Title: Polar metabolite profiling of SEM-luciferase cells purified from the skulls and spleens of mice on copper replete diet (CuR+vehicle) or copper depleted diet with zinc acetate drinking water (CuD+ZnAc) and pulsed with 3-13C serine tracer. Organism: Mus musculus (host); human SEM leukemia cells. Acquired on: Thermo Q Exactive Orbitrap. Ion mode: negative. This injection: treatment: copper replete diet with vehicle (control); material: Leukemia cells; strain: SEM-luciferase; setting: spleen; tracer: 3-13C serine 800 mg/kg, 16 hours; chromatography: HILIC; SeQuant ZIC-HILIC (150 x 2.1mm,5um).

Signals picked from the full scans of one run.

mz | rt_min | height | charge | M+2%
388.189 | 2.10 | 2.6e5 | - | -
225.114 | 2.10 | 2.4e5 | - | -
346.052 | 2.12 | 2.8e6 | 1 | -
137.941 | 2.12 | 1.5e6 | - | -
212.076 | 2.12 | 1.4e6 | 1 | -
438.992 | 2.12 | 9.7e5 | 1 | -
185.119 | 2.12 | 8.7e5 | - | -
170.986 | 2.12 | 7.9e5 | - | -
268.073 | 2.12 | 6.6e5 | - | -
237.125 | 2.12 | 5.9e5 | - | -
501.666 | 2.12 | 5.2e5 | - | -
199.994 | 2.12 | 4.3e5 | - | -
237.077 | 2.12 | 4.1e5 | - | -
501.293 | 2.12 | 4.1e5 | - | -
545.319 | 2.12 | 4.1e5 | - | -
299.187 | 2.12 | 3.7e5 | - | -
227.129 | 2.12 | 3.7e5 | - | -
849.610 | 2.12 | 3.5e5 | - | -
443.039 | 2.12 | 3.4e5 | - | -
191.020 | 2.12 | 3.1e5 | - | -
172.983 | 2.12 | 2.7e5 | - | -
197.119 | 2.12 | 2.7e5 | - | -
116.960 | 2.12 | 2.7e5 | - | -
295.899 | 2.14 | 1.4e6 | - | -
197.997 | 2.14 | 1.4e6 | - | -
375.183 | 2.14 | 4.8e5 | - | -
277.145 | 2.14 | 4.5e5 | - | -
215.129 | 2.14 | 4.0e5 | - | -
201.023 | 2.14 | 3.8e5 | - | -
283.135 | 2.14 | 2.1e5 | - | -
171.103 | 2.16 | 2.5e6 | 1 | -
163.077 | 2.16 | 9.7e5 | - | -
438.102 | 2.16 | 6.5e5 | - | -
241.085 | 2.16 | 5.7e5 | - | -
297.896 | 2.16 | 4.2e5 | - | -
256.156 | 2.16 | 4.0e5 | - | -
175.098 | 2.16 | 3.8e5 | - | -
341.282 | 2.16 | 3.7e5 | - | -
257.140 | 2.16 | 3.3e5 | - | -
127.077 | 2.16 | 3.1e5 | - | -
254.698 | 2.18 | 3.2e6 | - | -
165.041 | 2.18 | 2.6e6 | - | -
400.122 | 2.18 | 2.0e6 | 2 | -
214.145 | 2.18 | 1.8e6 | - | -
157.087 | 2.18 | 1.0e6 | - | -
662.225 | 2.18 | 9.9e5 | - | -
241.145 | 2.18 | 6.8e5 | - | -
172.098 | 2.18 | 6.6e5 | - | -
369.215 | 2.18 | 4.9e5 | - | -
145.087 | 2.18 | 4.8e5 | - | -
141.092 | 2.18 | 4.7e5 | - | -
169.088 | 2.18 | 4.6e5 | - | -
312.055 | 2.18 | 3.7e5 | - | -
348.002 | 2.18 | 3.2e5 | - | -
243.124 | 2.18 | 3.1e5 | - | -
170.119 | 2.18 | 2.8e5 | - | -
209.010 | 2.18 | 2.8e5 | - | -
167.108 | 2.18 | 2.7e5 | - | -
895.595 | 2.18 | 2.5e5 | - | -
96.960 | 2.18 | 2.3e5 | - | -
195.103 | 2.18 | 2.3e5 | - | -
173.119 | 2.20 | 1.3e6 | - | -
243.161 | 2.20 | 8.0e5 | - | -
183.103 | 2.20 | 6.9e5 | - | -
187.098 | 2.20 | 5.5e5 | - | -
217.043 | 2.20 | 4.4e5 | - | -
199.098 | 2.20 | 4.4e5 | - | -
352.323 | 2.20 | 4.1e5 | - | -
167.018 | 2.20 | 3.9e5 | - | -
121.077 | 2.20 | 3.5e5 | - | -
258.172 | 2.20 | 3.5e5 | - | -
471.993 | 2.20 | 3.0e5 | - | -
281.177 | 2.20 | 2.6e5 | - | -
845.245 | 2.20 | 2.6e5 | - | -
245.140 | 2.20 | 2.6e5 | - | -
207.013 | 2.22 | 1.0e6 | - | -
193.992 | 2.22 | 5.9e5 | - | -
664.258 | 2.22 | 5.9e5 | - | -
704.000 | 2.22 | 5.7e5 | - | -
149.061 | 2.22 | 5.2e5 | - | -
382.552 | 2.22 | 3.7e5 | - | -
215.093 | 2.22 | 3.4e5 | - | -
149.000 | 2.22 | 2.9e5 | - | -
71.890 | 2.22 | 2.8e5 | - | -
109.041 | 2.24 | 1.1e6 | - | -
461.042 | 2.24 | 3.3e5 | - | -
129.056 | 2.25 | 1.8e6 | - | -
107.037 | 2.25 | 1.3e6 | - | -
165.067 | 2.25 | 1.2e6 | - | -
132.057 | 2.25 | 1.1e6 | - | -
237.052 | 2.25 | 7.5e5 | - | -
515.983 | 2.25 | 6.9e5 | - | -
145.052 | 2.25 | 5.1e5 | - | -
148.052 | 2.25 | 4.5e5 | - | -
790.545 | 2.25 | 3.7e5 | - | -
134.036 | 2.25 | 3.4e5 | - | -
202.109 | 2.25 | 3.4e5 | - | -
723.521 | 2.25 | 2.9e5 | - | -
891.564 | 2.25 | 2.9e5 | - | -
200.998 | 2.25 | 2.4e5 | - | -
